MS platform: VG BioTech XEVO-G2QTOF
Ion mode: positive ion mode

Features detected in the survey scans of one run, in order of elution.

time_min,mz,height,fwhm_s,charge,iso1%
1.92,153.018,4.0e2,3,-,-
1.92,115.040,2.3e2,3,-,-
1.92,297.144,2.1e2,4,-,-
1.92,83.013,1.6e2,4,-,-
1.92,137.045,1.6e2,4,-,-
1.92,269.156,1.5e2,3,-,-
1.92,171.029,3.3e2,5,-,-
1.92,349.956,2.8e2,4,-,-
1.92,251.137,2.7e2,5,-,-
1.92,178.087,2.5e2,4,-,-
1.92,139.039,2.1e2,2,-,-
1.92,284.091,1.8e2,5,-,-
1.92,305.176,1.7e2,2,-,-
1.92,422.022,1.6e2,2,-,-
1.92,187.081,1.6e2,7,-,-
1.92,113.096,1.3e2,3,-,-
1.93,202.179,5.8e2,5,-,-
1.93,341.131,3.3e2,3,-,-
1.93,158.004,3.1e2,7,-,-
1.93,257.004,1.8e2,4,-,-
1.94,138.055,5.5e2,6,-,-
1.95,198.146,6.5e2,3,-,-
1.95,619.199,1.3e2,3,-,-
1.95,142.124,7.0e2,2,-,-
1.95,462.648,3.8e2,5,-,-
1.95,171.068,1.6e2,2,-,-
1.96,619.217,4.0e2,8,-,-
1.96,137.060,3.1e2,6,-,-
1.96,186.957,2.6e2,5,-,-
1.97,161.047,2.7e2,4,-,-
1.97,182.985,2.5e2,9,-,-
1.97,131.071,1.5e2,11,-,-
1.97,375.176,4.2e2,4,1,21
1.97,146.164,3.8e2,7,-,-
1.97,130.007,1.7e2,3,-,-
1.97,154.990,1.4e2,9,-,-
1.97,208.044,1.3e2,7,-,-
1.98,415.099,4.3e2,5,-,-
1.98,165.056,3.5e2,4,-,-
1.98,514.229,1.9e2,2,-,-
1.98,166.083,1.7e2,3,-,-
1.98,273.110,6.3e2,4,-,-
1.98,170.083,3.3e2,5,-,-
1.98,174.050,2.1e2,4,-,-
1.98,302.094,1.6e2,5,-,-
1.98,552.179,1.5e2,5,-,-
1.98,349.085,1.4e2,4,-,-
1.98,184.065,1.4e2,7,-,-
1.98,182.080,1.4e2,8,-,-
1.98,184.987,1.4e2,7,-,-
1.99,141.958,3.6e2,17,-,-
1.99,169.097,2.0e2,3,-,-
1.99,411.067,1.7e2,4,-,-
1.99,429.076,1.4e2,5,-,-
1.99,151.038,1.3e2,5,-,-
2.03,355.102,4.3e2,6,-,-
2.03,247.108,3.7e2,6,-,-
2.03,212.093,2.8e2,4,-,-
2.03,150.128,1.9e2,6,-,-
2.03,95.049,1.6e2,8,-,-
2.04,163.086,2.9e2,6,-,-
2.04,101.025,2.7e2,3,-,-
2.04,127.039,2.6e2,7,-,-
2.04,150.060,2.5e2,8,-,-
2.04,182.988,2.1e2,6,-,-
2.04,194.119,1.4e2,9,-,-
2.05,149.024,1.5e2,5,-,-
2.06,371.144,7.7e2,4,1,13
2.06,432.224,7.5e2,3,1,29
2.06,353.134,5.4e2,4,-,-
2.06,153.039,4.0e2,3,-,-
2.06,119.033,3.3e2,4,-,-
2.06,101.021,2.4e2,4,-,-
2.06,193.069,2.2e2,11,-,-
2.06,119.050,1.8e2,3,-,-
2.06,229.108,1.6e2,3,-,-
2.06,215.976,1.4e2,3,-,-
2.06,209.092,6.3e2,4,-,-
2.06,232.097,5.0e2,2,-,-
2.06,146.059,3.6e2,4,-,-
2.06,318.040,2.8e2,4,-,-
2.06,84.044,2.8e2,2,-,-
2.06,119.035,2.7e2,3,-,-
2.06,233.982,2.1e2,6,-,-
2.07,605.236,7.0e2,8,1,38
2.07,237.087,5.2e2,3,-,-
2.07,145.050,3.0e2,4,-,-
2.07,153.056,2.6e2,2,-,-
2.07,195.116,2.6e2,2,-,-
2.07,184.056,1.9e2,4,-,-
2.07,399.069,1.8e2,4,-,-
2.08,172.144,2.2e2,2,-,-
2.09,130.966,5.4e2,2,-,-
2.09,216.089,1.5e2,3,-,-
2.09,180.087,6.9e2,3,1,19
2.09,190.146,1.8e2,5,-,-
2.09,166.073,1.8e2,3,-,-
2.10,413.191,2.8e2,2,-,-
2.10,142.127,1.8e2,2,-,-
2.10,202.953,3.2e2,4,-,-
